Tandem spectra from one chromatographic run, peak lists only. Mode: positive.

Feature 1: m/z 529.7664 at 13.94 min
| m/z | rel. int. |
|---|---|
| 185.0532 | 56 |
| 199.1669 | 46 |
| 249.0794 | 58 |
| 251.1469 | 47 |
| 259.1251 | 58 |
| 260.1383 | 50 |
| 302.2711 | 49 |
| 349.1533 | 113 |
| 359.0413 | 177 |
| 360.3862 | 999 |
| 361.3084 | 159 |
| 364.2881 | 64 |
| 379.2391 | 52 |
| 384.1412 | 45 |
| 388.3914 | 58 |
| 397.7420 | 46 |
| 411.3101 | 62 |
| 424.9596 | 51 |
| 429.1978 | 81 |
| 441.2406 | 66 |
| 463.3056 | 59 |
| 483.2840 | 210 |
| 485.1721 | 185 |
| 485.3158 | 50 |
| 487.1579 | 54 |
| 488.0415 | 61 |
| 493.3642 | 51 |
| 496.3546 | 52 |
| 510.3173 | 226 |
| 511.3187 | 230 |
| 512.2020 | 89 |
| 512.4576 | 131 |
| 513.3104 | 157 |
| 519.1846 | 46 |
| 522.0167 | 66 |
| 528.2170 | 62 |

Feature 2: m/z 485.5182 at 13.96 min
| m/z | rel. int. |
|---|---|
| 163.0657 | 198 |
| 226.9615 | 278 |
| 228.0179 | 280 |
| 229.0227 | 317 |
| 231.0925 | 217 |
| 255.1793 | 483 |
| 284.1582 | 268 |
| 285.1266 | 339 |
| 304.9805 | 212 |
| 311.2221 | 267 |
| 329.1217 | 522 |
| 330.0270 | 192 |
| 343.0691 | 256 |
| 379.9987 | 200 |
| 381.1452 | 218 |
| 386.2886 | 201 |
| 397.1858 | 229 |
| 402.1501 | 232 |
| 413.1726 | 226 |
| 427.4545 | 221 |
| 429.2116 | 383 |
| 435.9596 | 242 |
| 439.1612 | 336 |
| 440.1500 | 272 |
| 440.3344 | 427 |
| 443.0835 | 236 |
| 455.1296 | 198 |
| 462.4860 | 254 |
| 466.1792 | 821 |
| 466.4368 | 543 |
| 467.1982 | 999 |
| 467.4138 | 557 |
| 468.0830 | 269 |
| 468.3195 | 356 |
| 469.2848 | 361 |
| 475.6815 | 208 |

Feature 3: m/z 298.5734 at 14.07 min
| m/z | rel. int. |
|---|---|
| 100.0513 | 346 |
| 148.8607 | 68 |
| 152.0849 | 452 |
| 163.0202 | 101 |
| 171.8967 | 213 |
| 181.0214 | 167 |
| 184.8656 | 390 |
| 199.1466 | 128 |
| 204.2045 | 40 |
| 217.2719 | 83 |
| 221.1468 | 374 |
| 225.1777 | 135 |
| 239.8965 | 126 |
| 250.9261 | 98 |
| 252.7418 | 92 |
| 256.0964 | 692 |
| 257.9593 | 174 |
| 261.2704 | 29 |
| 269.2406 | 203 |
| 270.2741 | 667 |
| 279.0751 | 300 |
| 279.3168 | 610 |
| 280.2660 | 999 |
| 282.3022 | 87 |

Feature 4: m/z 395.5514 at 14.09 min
| m/z | rel. int. |
|---|---|
| 131.0688 | 56 |
| 134.0126 | 124 |
| 161.1324 | 79 |
| 179.1479 | 77 |
| 183.0830 | 83 |
| 200.0469 | 91 |
| 209.0748 | 112 |
| 214.2698 | 67 |
| 215.0517 | 95 |
| 227.0982 | 61 |
| 228.2030 | 65 |
| 229.0044 | 87 |
| 237.2056 | 92 |
| 241.0563 | 143 |
| 251.1585 | 233 |
| 252.1196 | 73 |
| 253.0680 | 129 |
| 268.1377 | 71 |
| 269.1729 | 302 |
| 271.1761 | 126 |
| 282.1405 | 73 |
| 293.1968 | 219 |
| 294.2596 | 72 |
| 307.2025 | 223 |
| 311.2330 | 708 |
| 325.2289 | 89 |
| 335.2766 | 75 |
| 336.1093 | 54 |
| 346.0843 | 59 |
| 352.3015 | 106 |
| 353.9291 | 73 |
| 367.2737 | 93 |
| 373.1788 | 137 |
| 376.4191 | 173 |
| 377.2768 | 999 |
| 378.3058 | 186 |

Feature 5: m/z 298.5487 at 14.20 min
| m/z | rel. int. |
|---|---|
| 156.8954 | 131 |
| 182.8658 | 522 |
| 236.9904 | 302 |
| 251.1155 | 591 |
| 275.8972 | 227 |
| 279.1473 | 999 |
| 279.8340 | 186 |
| 280.0932 | 122 |

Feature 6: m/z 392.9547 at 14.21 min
| m/z | rel. int. |
|---|---|
| 113.1365 | 93 |
| 148.9927 | 999 |
| 150.0195 | 125 |
| 166.9793 | 233 |
| 260.0744 | 81 |
| 260.8603 | 172 |
| 279.0499 | 380 |
| 279.7786 | 38 |
| 280.0630 | 83 |
| 281.1447 | 134 |
| 282.1885 | 32 |

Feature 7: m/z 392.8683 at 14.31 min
| m/z | rel. int. |
|---|---|
| 113.1191 | 136 |
| 149.0101 | 999 |
| 149.9865 | 108 |
| 161.0318 | 22 |
| 163.0142 | 24 |
| 166.9540 | 292 |
| 168.0474 | 62 |
| 169.1048 | 24 |
| 169.9433 | 31 |
| 181.0843 | 24 |
| 184.0505 | 26 |
| 195.0495 | 42 |
| 259.2007 | 22 |
| 259.7627 | 93 |
| 260.1614 | 31 |
| 260.9427 | 47 |
| 266.0181 | 27 |
| 268.0800 | 35 |
| 279.0745 | 448 |
| 280.0906 | 99 |
| 281.1658 | 200 |
| 282.0919 | 20 |
| 315.1785 | 27 |
| 339.2629 | 21 |
| 373.2281 | 23 |
| 375.2821 | 52 |
| 377.1836 | 24 |

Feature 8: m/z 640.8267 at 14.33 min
| m/z | rel. int. |
|---|---|
| 196.1336 | 45 |
| 283.2462 | 999 |
| 284.2957 | 181 |
| 311.3248 | 108 |
| 323.0302 | 42 |
| 353.1969 | 49 |
| 375.1470 | 49 |
| 411.1882 | 52 |
| 425.2625 | 47 |
| 439.3837 | 48 |
| 452.3286 | 49 |
| 467.1870 | 49 |
| 479.3531 | 58 |
| 491.5295 | 64 |
| 512.1527 | 46 |
| 514.2668 | 54 |
| 527.5597 | 50 |
| 553.2402 | 135 |
| 554.2843 | 48 |
| 560.2523 | 44 |
| 570.9929 | 43 |
| 580.2488 | 42 |
| 592.9557 | 47 |
| 597.3781 | 61 |
| 603.2367 | 58 |
| 603.5510 | 52 |
| 605.3494 | 86 |
| 606.5387 | 41 |
| 612.0355 | 40 |
| 620.2017 | 45 |
| 621.3313 | 175 |
| 622.3348 | 133 |
| 622.5157 | 46 |
| 623.3165 | 109 |
| 624.3143 | 52 |
| 631.2280 | 49 |

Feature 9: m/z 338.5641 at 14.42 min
| m/z | rel. int. |
|---|---|
| 107.0706 | 43 |
| 111.1133 | 31 |
| 121.0917 | 54 |
| 123.1297 | 74 |
| 135.1132 | 71 |
| 142.1741 | 24 |
| 149.1142 | 105 |
| 156.1289 | 26 |
| 163.1452 | 55 |
| 170.1725 | 30 |
| 177.1352 | 66 |
| 184.1497 | 38 |
| 191.0695 | 27 |
| 193.1936 | 33 |
| 195.1549 | 23 |
| 198.1054 | 31 |
| 205.0893 | 24 |
| 207.1147 | 32 |
| 212.1962 | 22 |
| 213.1656 | 21 |
| 219.1393 | 25 |
| 221.2066 | 30 |
| 226.1400 | 67 |
| 233.1852 | 31 |
| 237.2461 | 30 |
| 240.1946 | 40 |
| 251.2649 | 26 |
| 254.2513 | 44 |
| 261.1312 | 26 |
| 268.2427 | 41 |
| 282.2484 | 76 |
| 283.3204 | 30 |
| 303.2947 | 999 |
| 304.2507 | 174 |
| 321.2693 | 941 |
| 322.3056 | 245 |

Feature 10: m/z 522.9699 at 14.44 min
| m/z | rel. int. |
|---|---|
| 270.3050 | 883 |
| 298.3571 | 999 |
| 299.2769 | 148 |
| 300.3194 | 37 |
| 351.1881 | 22 |
| 447.2359 | 21 |
| 465.4402 | 21 |
| 479.3603 | 27 |

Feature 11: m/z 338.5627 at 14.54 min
| m/z | rel. int. |
|---|---|
| 107.1328 | 54 |
| 109.1300 | 46 |
| 111.0908 | 45 |
| 121.1555 | 28 |
| 125.1175 | 25 |
| 128.1468 | 21 |
| 135.1136 | 103 |
| 137.1260 | 64 |
| 142.0648 | 26 |
| 149.1584 | 79 |
| 151.1441 | 38 |
| 156.0785 | 33 |
| 163.1587 | 123 |
| 177.1938 | 82 |
| 184.1465 | 67 |
| 191.0919 | 38 |
| 193.1501 | 39 |
| 198.2454 | 26 |
| 205.0917 | 51 |
| 207.1964 | 22 |
| 212.2254 | 42 |
| 219.2214 | 72 |
| 223.2101 | 25 |
| 226.1197 | 40 |
| 233.1711 | 30 |
| 238.1594 | 27 |
| 240.1727 | 71 |
| 251.1623 | 31 |
| 254.1663 | 46 |
| 268.2585 | 42 |
| 282.3318 | 35 |
| 303.3085 | 999 |
| 304.2403 | 140 |
| 320.2623 | 32 |
| 321.2688 | 957 |
| 322.2452 | 177 |

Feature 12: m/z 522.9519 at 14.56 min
| m/z | rel. int. |
|---|---|
| 268.2720 | 39 |
| 270.2885 | 680 |
| 271.3359 | 111 |
| 279.1177 | 48 |
| 296.3550 | 77 |
| 297.2022 | 101 |
| 298.3528 | 999 |
| 299.3360 | 247 |
| 321.1432 | 46 |
| 322.0884 | 42 |
| 344.2094 | 52 |
| 350.0859 | 47 |
| 351.2160 | 58 |
| 367.1740 | 49 |
| 371.2479 | 55 |
| 379.1899 | 45 |
| 407.3620 | 50 |
| 433.2439 | 41 |
| 447.2753 | 68 |
| 461.2997 | 67 |
| 463.2223 | 68 |
| 464.2221 | 42 |
| 465.2922 | 218 |
| 475.3579 | 63 |
| 477.3167 | 172 |
| 479.2372 | 119 |
| 480.1794 | 45 |
| 481.0831 | 49 |
| 486.3513 | 40 |
| 503.1736 | 95 |
| 503.4141 | 104 |
| 504.3274 | 63 |
| 504.8578 | 41 |
| 505.3137 | 95 |
| 506.4735 | 99 |
| 521.3699 | 42 |

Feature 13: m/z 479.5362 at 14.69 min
| m/z | rel. int. |
|---|---|
| 195.0146 | 158 |
| 197.0653 | 999 |
| 198.0842 | 108 |
| 215.0599 | 322 |
| 228.9718 | 91 |
| 239.1191 | 85 |
| 240.1090 | 87 |
| 249.9461 | 89 |
| 269.1125 | 108 |
| 285.0143 | 107 |
| 301.1353 | 120 |
| 318.2921 | 76 |
| 322.2430 | 77 |
| 323.1873 | 199 |
| 337.0849 | 203 |
| 340.6801 | 84 |
| 344.3045 | 79 |
| 351.3307 | 106 |
| 353.0799 | 362 |
| 379.2927 | 87 |
| 405.3800 | 100 |
| 411.1015 | 227 |
| 412.2711 | 135 |
| 417.2133 | 134 |
| 421.1784 | 148 |
| 428.3676 | 130 |
| 432.3209 | 77 |
| 435.3639 | 239 |
| 439.8654 | 100 |
| 455.0225 | 128 |
| 458.3646 | 94 |
| 459.2530 | 138 |
| 461.0262 | 79 |
| 461.2827 | 97 |
| 462.2089 | 333 |
| 477.2274 | 98 |

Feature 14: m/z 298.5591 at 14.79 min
| m/z | rel. int. |
|---|---|
| 143.1157 | 182 |
| 186.1155 | 337 |
| 226.0840 | 133 |
| 240.1203 | 385 |
| 243.3028 | 238 |
| 250.7410 | 312 |
| 255.0520 | 160 |
| 268.2830 | 999 |
| 270.2805 | 170 |
| 279.2394 | 187 |
| 281.3344 | 599 |
| 296.1786 | 354 |

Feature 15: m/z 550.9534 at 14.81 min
| m/z | rel. int. |
|---|---|
| 296.2014 | 32 |
| 298.2897 | 999 |
| 299.3579 | 197 |
| 377.2315 | 42 |
| 393.1634 | 26 |
| 461.2722 | 20 |
| 467.3345 | 22 |
| 535.3691 | 250 |

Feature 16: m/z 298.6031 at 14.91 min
| m/z | rel. int. |
|---|---|
| 111.1155 | 916 |
| 147.0531 | 999 |
| 158.0814 | 80 |
| 180.0835 | 197 |
| 225.1495 | 241 |
| 251.8658 | 796 |
| 252.9341 | 859 |
| 254.0800 | 75 |
| 264.0530 | 625 |
| 268.2705 | 200 |
| 270.1764 | 120 |
| 279.0831 | 131 |
| 280.0829 | 268 |

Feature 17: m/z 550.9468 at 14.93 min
| m/z | rel. int. |
|---|---|
| 171.0217 | 40 |
| 220.9920 | 51 |
| 231.1097 | 34 |
| 283.0751 | 55 |
| 287.0226 | 33 |
| 295.2227 | 39 |
| 296.3335 | 97 |
| 298.3394 | 999 |
| 299.3195 | 314 |
| 324.9284 | 35 |
| 343.1071 | 81 |
| 365.1467 | 37 |
| 393.2418 | 45 |
| 407.1710 | 51 |
| 418.9654 | 32 |
| 420.3666 | 28 |
| 425.2318 | 75 |
| 433.2574 | 41 |
| 437.2760 | 38 |
| 461.2463 | 40 |
| 463.3344 | 29 |
| 465.1800 | 153 |
| 466.2686 | 31 |
| 477.2342 | 32 |
| 483.0220 | 39 |
| 489.2541 | 32 |
| 504.3045 | 55 |
| 505.1623 | 57 |
| 506.4388 | 45 |
| 517.9910 | 44 |
| 531.2831 | 37 |
| 532.2552 | 51 |
| 533.1929 | 68 |
| 534.0826 | 57 |
| 535.0634 | 48 |
| 535.4417 | 142 |

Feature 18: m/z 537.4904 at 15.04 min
| m/z | rel. int. |
|---|---|
| 197.1123 | 126 |
| 213.1507 | 40 |
| 252.1468 | 22 |
| 253.1686 | 25 |
| 255.1055 | 999 |
| 256.0679 | 96 |
| 257.1899 | 31 |
| 271.1380 | 24 |
| 282.2405 | 24 |
| 286.9893 | 28 |
| 297.2051 | 26 |
| 310.1959 | 46 |
| 335.1154 | 23 |
| 362.1381 | 32 |
| 414.3433 | 22 |
| 425.2389 | 46 |
| 441.2250 | 61 |
| 451.2034 | 33 |
| 460.1789 | 21 |
| 463.0829 | 26 |
| 465.1972 | 36 |
| 475.3528 | 42 |
| 476.3215 | 23 |
| 477.4078 | 42 |
| 479.3408 | 57 |
| 482.2548 | 30 |
| 489.2885 | 28 |
| 491.3813 | 61 |
| 493.0332 | 30 |
| 493.4797 | 38 |
| 495.4127 | 23 |
| 497.1992 | 210 |
| 518.1913 | 37 |
| 518.4254 | 37 |
| 518.7342 | 29 |
| 520.3750 | 77 |

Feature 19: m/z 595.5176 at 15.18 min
| m/z | rel. int. |
|---|---|
| 213.0609 | 45 |
| 255.1270 | 340 |
| 256.1312 | 45 |
| 271.0829 | 195 |
| 272.0918 | 36 |
| 313.1678 | 999 |
| 314.1637 | 143 |
| 509.2631 | 30 |
| 575.4176 | 21 |
| 576.4288 | 33 |
| 577.4532 | 24 |

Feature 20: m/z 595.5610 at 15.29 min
| m/z | rel. int. |
|---|---|
| 255.1324 | 283 |
| 256.1015 | 36 |
| 257.0481 | 22 |
| 271.0620 | 198 |
| 272.1198 | 29 |
| 273.0219 | 22 |
| 313.1408 | 999 |
| 314.1882 | 94 |
| 385.2583 | 22 |
| 409.3038 | 26 |
| 469.2138 | 24 |
| 509.2816 | 51 |
| 537.2171 | 23 |
| 575.4804 | 28 |
| 576.3446 | 59 |
| 577.3670 | 41 |
| 578.2133 | 20 |
| 579.3434 | 34 |

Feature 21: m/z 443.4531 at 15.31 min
| m/z | rel. int. |
|---|---|
| 142.9603 | 274 |
| 161.1065 | 312 |
| 175.1536 | 161 |
| 177.0409 | 260 |
| 189.0095 | 218 |
| 206.7774 | 171 |
| 215.0831 | 250 |
| 231.1086 | 158 |
| 235.1323 | 172 |
| 241.0371 | 185 |
| 247.1734 | 557 |
| 248.0963 | 191 |
| 261.1284 | 902 |
| 271.0758 | 254 |
| 306.8332 | 220 |
| 311.2762 | 201 |
| 315.1314 | 293 |
| 316.1572 | 189 |
| 323.0603 | 193 |
| 340.2148 | 157 |
| 360.1487 | 194 |
| 384.3578 | 158 |
| 385.3523 | 999 |
| 386.2648 | 264 |
| 387.2436 | 286 |
| 395.2952 | 204 |
| 397.2135 | 339 |
| 399.2081 | 391 |
| 415.1870 | 169 |
| 423.2987 | 539 |
| 424.3476 | 539 |
| 425.2396 | 745 |
| 425.3823 | 204 |
| 426.3701 | 671 |
| 427.3044 | 546 |
| 441.3816 | 504 |

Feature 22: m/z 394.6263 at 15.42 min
| m/z | rel. int. |
|---|---|
| 134.0764 | 999 |
| 135.0725 | 129 |
| 282.1819 | 46 |
| 283.1841 | 20 |
| 308.0612 | 23 |
| 309.1142 | 50 |
| 322.2173 | 266 |
| 323.2217 | 370 |
| 324.2266 | 37 |

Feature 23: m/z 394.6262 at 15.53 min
| m/z | rel. int. |
|---|---|
| 133.1096 | 28 |
| 134.1038 | 999 |
| 135.1117 | 105 |
| 210.0946 | 27 |
| 252.1305 | 31 |
| 268.1284 | 41 |
| 282.1989 | 89 |
| 283.2099 | 21 |
| 308.2005 | 35 |
| 309.2764 | 26 |
| 322.2197 | 293 |
| 323.2279 | 481 |
| 324.2479 | 76 |
| 336.3099 | 59 |
| 337.2376 | 44 |
| 377.3959 | 20 |

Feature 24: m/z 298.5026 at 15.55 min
| m/z | rel. int. |
|---|---|
| 100.0229 | 118 |
| 109.1147 | 246 |
| 110.0517 | 152 |
| 114.1466 | 204 |
| 170.1470 | 388 |
| 180.0213 | 155 |
| 181.1447 | 201 |
| 186.1103 | 142 |
| 224.9593 | 502 |
| 225.9908 | 171 |
| 239.0421 | 30 |
| 242.2091 | 180 |
| 250.9592 | 999 |
| 251.7724 | 332 |
| 252.1189 | 402 |
| 253.0521 | 207 |
| 254.0956 | 458 |
| 260.0845 | 989 |
| 262.0844 | 159 |
| 263.0841 | 197 |
| 268.0539 | 699 |
| 269.0232 | 183 |
| 270.0219 | 173 |
| 270.3315 | 345 |
| 276.8646 | 101 |
| 279.2720 | 270 |
| 280.0217 | 226 |

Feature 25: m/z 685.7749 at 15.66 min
| m/z | rel. int. |
|---|---|
| 226.9904 | 135 |
| 320.3594 | 114 |
| 346.1478 | 229 |
| 357.2670 | 352 |
| 368.1154 | 139 |
| 379.3031 | 273 |
| 429.1577 | 617 |
| 430.3970 | 275 |
| 464.1782 | 117 |
| 467.2718 | 108 |
| 497.0846 | 139 |
| 512.2979 | 313 |
| 515.2848 | 247 |
| 529.1780 | 109 |
| 548.6171 | 151 |
| 597.1052 | 242 |
| 598.3041 | 410 |
| 601.3657 | 122 |
| 611.3661 | 115 |
| 612.1162 | 136 |
| 615.3355 | 225 |
| 615.5338 | 378 |
| 617.1766 | 171 |
| 617.4568 | 298 |
| 619.3041 | 174 |
| 621.4027 | 114 |
| 634.7405 | 214 |
| 639.4398 | 164 |
| 640.3124 | 580 |
| 647.3364 | 270 |
| 648.4907 | 299 |
| 651.4005 | 131 |
| 655.2078 | 171 |
| 663.0232 | 138 |
| 667.4661 | 327 |
| 683.3867 | 999 |

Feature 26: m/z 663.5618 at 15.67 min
| m/z | rel. int. |
|---|---|
| 336.1369 | 26 |
| 495.2445 | 293 |
| 496.2281 | 176 |
| 497.2451 | 25 |
| 549.2064 | 20 |
| 549.4130 | 23 |
| 551.2498 | 793 |
| 552.2686 | 246 |
| 553.3146 | 27 |
| 607.3234 | 999 |
| 608.3010 | 241 |
| 609.2433 | 24 |

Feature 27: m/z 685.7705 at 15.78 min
| m/z | rel. int. |
|---|---|
| 329.1224 | 209 |
| 329.3240 | 49 |
| 331.1908 | 60 |
| 354.9593 | 55 |
| 365.1405 | 68 |
| 371.2486 | 253 |
| 372.2223 | 190 |
| 387.2046 | 201 |
| 391.0554 | 61 |
| 419.1983 | 47 |
| 429.2672 | 999 |
| 430.1632 | 288 |
| 435.7093 | 84 |
| 513.3240 | 52 |
| 517.5851 | 73 |
| 527.2274 | 72 |
| 565.2092 | 50 |
| 579.1498 | 47 |
| 597.1957 | 112 |
| 611.3588 | 80 |
| 613.3257 | 122 |
| 615.3743 | 75 |
| 616.5787 | 75 |
| 623.4340 | 48 |
| 625.2460 | 48 |
| 627.2905 | 56 |
| 629.5870 | 60 |
| 640.2603 | 228 |
| 644.1782 | 75 |
| 651.2318 | 53 |
| 652.8659 | 62 |
| 667.1508 | 106 |
| 679.8984 | 63 |
| 680.4481 | 63 |
| 683.3007 | 494 |
| 683.5190 | 64 |

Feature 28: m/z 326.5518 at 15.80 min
| m/z | rel. int. |
|---|---|
| 184.1045 | 111 |
| 186.2014 | 999 |
| 187.2279 | 159 |

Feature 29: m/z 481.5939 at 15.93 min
| m/z | rel. int. |
|---|---|
| 325.2166 | 132 |
| 326.2435 | 40 |
| 355.1884 | 999 |
| 356.1961 | 260 |
| 453.2481 | 33 |
| 463.2984 | 26 |

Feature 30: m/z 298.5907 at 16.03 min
| m/z | rel. int. |
|---|---|
| 123.1143 | 115 |
| 186.0798 | 48 |
| 203.1782 | 435 |
| 253.1484 | 91 |
| 268.2093 | 684 |
| 269.0582 | 640 |
| 270.3027 | 390 |
| 282.2808 | 999 |

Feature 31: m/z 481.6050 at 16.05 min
| m/z | rel. int. |
|---|---|
| 199.1047 | 20 |
| 217.1122 | 21 |
| 225.2236 | 25 |
| 227.0153 | 38 |
| 239.0736 | 71 |
| 283.1635 | 165 |
| 325.1713 | 202 |
| 326.1862 | 50 |
| 355.1680 | 999 |
| 356.1799 | 245 |
| 399.2437 | 30 |
| 430.3362 | 27 |
| 435.2897 | 63 |
| 453.3184 | 44 |
| 454.2287 | 23 |
| 462.3066 | 48 |
| 463.1743 | 38 |
| 464.1551 | 23 |
| 465.2526 | 160 |

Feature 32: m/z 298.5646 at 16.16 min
| m/z | rel. int. |
|---|---|
| 113.0439 | 196 |
| 125.1064 | 201 |
| 136.0844 | 258 |
| 156.0804 | 49 |
| 212.1797 | 355 |
| 251.2497 | 576 |
| 252.9903 | 380 |
| 270.2682 | 999 |
| 277.9479 | 27 |
| 279.1791 | 37 |
| 281.0844 | 623 |
| 282.3333 | 135 |

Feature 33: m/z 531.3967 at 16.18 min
| m/z | rel. int. |
|---|---|
| 157.0249 | 51 |
| 191.1585 | 70 |
| 203.0766 | 50 |
| 273.1898 | 103 |
| 275.1406 | 73 |
| 331.1671 | 51 |
| 349.0919 | 190 |
| 373.1813 | 58 |
| 395.0368 | 57 |
| 395.2383 | 59 |
| 401.1939 | 59 |
| 411.3336 | 58 |
| 429.3014 | 52 |
| 435.3226 | 144 |
| 436.2883 | 80 |
| 443.2718 | 51 |
| 473.4726 | 143 |
| 475.3435 | 89 |
| 482.4495 | 70 |
| 483.3337 | 115 |
| 485.2105 | 139 |
| 486.3040 | 88 |
| 487.1859 | 95 |
| 487.3789 | 87 |
| 493.3570 | 999 |
| 494.3654 | 322 |
| 495.4475 | 109 |
| 500.2435 | 51 |
| 511.2911 | 68 |
| 512.3626 | 107 |
| 513.2362 | 90 |
| 513.4889 | 59 |
| 514.2196 | 58 |
| 515.2704 | 191 |
| 528.4093 | 54 |
| 529.3959 | 414 |

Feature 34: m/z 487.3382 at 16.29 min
| m/z | rel. int. |
|---|---|
| 149.0629 | 166 |
| 173.1698 | 167 |
| 191.1084 | 313 |
| 215.0697 | 161 |
| 264.1326 | 483 |
| 283.0874 | 244 |
| 285.0781 | 205 |
| 292.2084 | 212 |
| 301.1782 | 152 |
| 303.0882 | 157 |
| 305.0509 | 999 |
| 306.1045 | 199 |
| 315.0457 | 319 |
| 316.1878 | 228 |
| 396.3686 | 159 |
| 397.1772 | 149 |
| 405.0097 | 222 |
| 412.2011 | 204 |
| 417.2354 | 155 |
| 426.3245 | 289 |
| 427.3258 | 297 |
| 429.3250 | 814 |
| 431.2044 | 241 |
| 441.2383 | 518 |
| 442.3465 | 313 |
| 443.2547 | 331 |
| 445.2698 | 231 |
| 453.2917 | 199 |
| 467.2833 | 171 |
| 468.1729 | 293 |
| 469.0987 | 318 |
| 469.3157 | 215 |
| 470.3166 | 133 |
| 471.3650 | 398 |
| 485.2832 | 553 |
| 485.5212 | 252 |

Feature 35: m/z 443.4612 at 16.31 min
| m/z | rel. int. |
|---|---|
| 133.9684 | 178 |
| 142.9957 | 141 |
| 151.0847 | 128 |
| 161.1713 | 174 |
| 163.0672 | 215 |
| 175.1988 | 179 |
| 199.0224 | 129 |
| 261.0555 | 999 |
| 271.0603 | 377 |
| 271.8746 | 140 |
| 275.0625 | 208 |
| 275.8340 | 131 |
| 283.3450 | 213 |
| 285.1283 | 292 |
| 310.0540 | 152 |
| 311.2576 | 707 |
| 317.0415 | 134 |
| 325.2701 | 129 |
| 330.3356 | 246 |
| 336.2717 | 261 |
| 353.2651 | 133 |
| 357.1218 | 380 |
| 383.2718 | 466 |
| 385.2179 | 981 |
| 386.2160 | 157 |
| 397.2532 | 145 |
| 398.1936 | 191 |
| 399.1512 | 466 |
| 400.2960 | 498 |
| 413.2890 | 157 |
| 424.1942 | 324 |
| 425.1553 | 645 |
| 425.7105 | 135 |
| 426.2896 | 307 |
| 427.2356 | 222 |
| 441.3080 | 275 |

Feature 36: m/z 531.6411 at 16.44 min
| m/z | rel. int. |
|---|---|
| 262.8669 | 159 |
| 291.2586 | 167 |
| 309.3499 | 173 |
| 317.0347 | 140 |
| 345.0327 | 211 |
| 346.1787 | 176 |
| 349.0969 | 754 |
| 350.1388 | 318 |
| 354.1225 | 147 |
| 359.2457 | 338 |
| 363.1926 | 256 |
| 387.1734 | 227 |
| 395.2219 | 164 |
| 402.2651 | 205 |
| 403.1131 | 178 |
| 411.2969 | 396 |
| 418.2438 | 149 |
| 435.2105 | 230 |
| 449.3050 | 206 |
| 451.4159 | 281 |
| 467.3856 | 195 |
| 471.3929 | 247 |
| 473.3081 | 837 |
| 485.3419 | 319 |
| 487.3534 | 647 |
| 488.3017 | 160 |
| 492.4141 | 157 |
| 497.0221 | 249 |
| 503.3836 | 153 |
| 509.1000 | 152 |
| 512.2861 | 265 |
| 513.3707 | 606 |
| 515.2303 | 999 |
| 515.5879 | 143 |
| 516.2662 | 161 |
| 529.3231 | 505 |

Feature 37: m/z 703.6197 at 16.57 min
| m/z | rel. int. |
|---|---|
| 263.1219 | 106 |
| 264.1079 | 31 |
| 284.9352 | 37 |
| 350.4309 | 38 |
| 365.1776 | 29 |
| 412.7409 | 35 |
| 419.1348 | 886 |
| 420.1599 | 118 |
| 421.2094 | 35 |
| 435.2969 | 96 |
| 445.0522 | 40 |
| 468.3969 | 42 |
| 499.3656 | 29 |
| 502.6908 | 31 |
| 503.1182 | 67 |
| 529.4907 | 28 |
| 550.8169 | 32 |
| 569.2872 | 999 |
| 570.3480 | 272 |
| 571.3384 | 65 |
| 577.3018 | 48 |
| 590.2159 | 35 |
| 591.2371 | 40 |
| 592.1870 | 30 |
| 636.3564 | 132 |
| 641.2069 | 31 |
| 657.4307 | 28 |
| 657.9265 | 30 |
| 658.3362 | 34 |
| 659.4720 | 50 |
| 665.4258 | 38 |
| 683.4907 | 66 |
| 684.8975 | 30 |
| 698.4559 | 40 |
| 699.4560 | 63 |
| 699.6484 | 42 |

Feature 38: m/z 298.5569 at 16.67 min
| m/z | rel. int. |
|---|---|
| 150.0217 | 195 |
| 161.0204 | 66 |
| 201.2054 | 27 |
| 221.9907 | 192 |
| 227.0843 | 544 |
| 268.2918 | 999 |
| 270.2408 | 349 |

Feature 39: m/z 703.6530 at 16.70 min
| m/z | rel. int. |
|---|---|
| 285.1301 | 320 |
| 290.0532 | 358 |
| 349.9294 | 369 |
| 350.1922 | 561 |
| 364.1938 | 868 |
| 371.2114 | 261 |
| 419.1144 | 999 |
| 420.1127 | 445 |
| 428.7721 | 277 |
| 447.2683 | 280 |
| 477.2246 | 573 |
| 521.1487 | 316 |
| 528.1158 | 352 |
| 537.1023 | 530 |
| 537.2664 | 266 |
| 547.6469 | 296 |
| 563.3970 | 299 |
| 565.1782 | 336 |
| 566.6728 | 300 |
| 569.3501 | 848 |
| 570.3156 | 350 |
| 572.1478 | 439 |
| 591.2617 | 612 |
| 617.2659 | 477 |
| 636.3231 | 406 |
| 637.2407 | 261 |
| 639.1348 | 264 |
| 648.2325 | 253 |
| 656.4479 | 321 |
| 659.3644 | 802 |
| 677.3127 | 740 |
| 685.0951 | 255 |
| 685.4590 | 893 |
| 686.5270 | 245 |
| 686.8995 | 301 |
| 701.5999 | 880 |

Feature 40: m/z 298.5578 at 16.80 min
| m/z | rel. int. |
|---|---|
| 149.0220 | 482 |
| 172.0514 | 166 |
| 224.1471 | 537 |
| 237.9595 | 553 |
| 251.1111 | 177 |
| 252.0216 | 416 |
| 252.9864 | 123 |
| 264.0532 | 210 |
| 268.1909 | 999 |
| 270.2394 | 236 |
| 278.2405 | 620 |

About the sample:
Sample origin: Fungi
Mass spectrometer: amaZon X
Study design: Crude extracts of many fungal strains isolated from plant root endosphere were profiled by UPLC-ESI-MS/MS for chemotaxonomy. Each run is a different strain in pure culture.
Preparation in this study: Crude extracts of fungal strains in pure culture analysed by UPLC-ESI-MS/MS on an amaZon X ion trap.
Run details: material: crude extract of pure fungal culture; setting: root endosphere isolate; method: UPLC-ESI-MS/MS, amaZon X
Dataset: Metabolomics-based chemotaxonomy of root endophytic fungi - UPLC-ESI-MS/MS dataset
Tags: Endophytes, Fungi
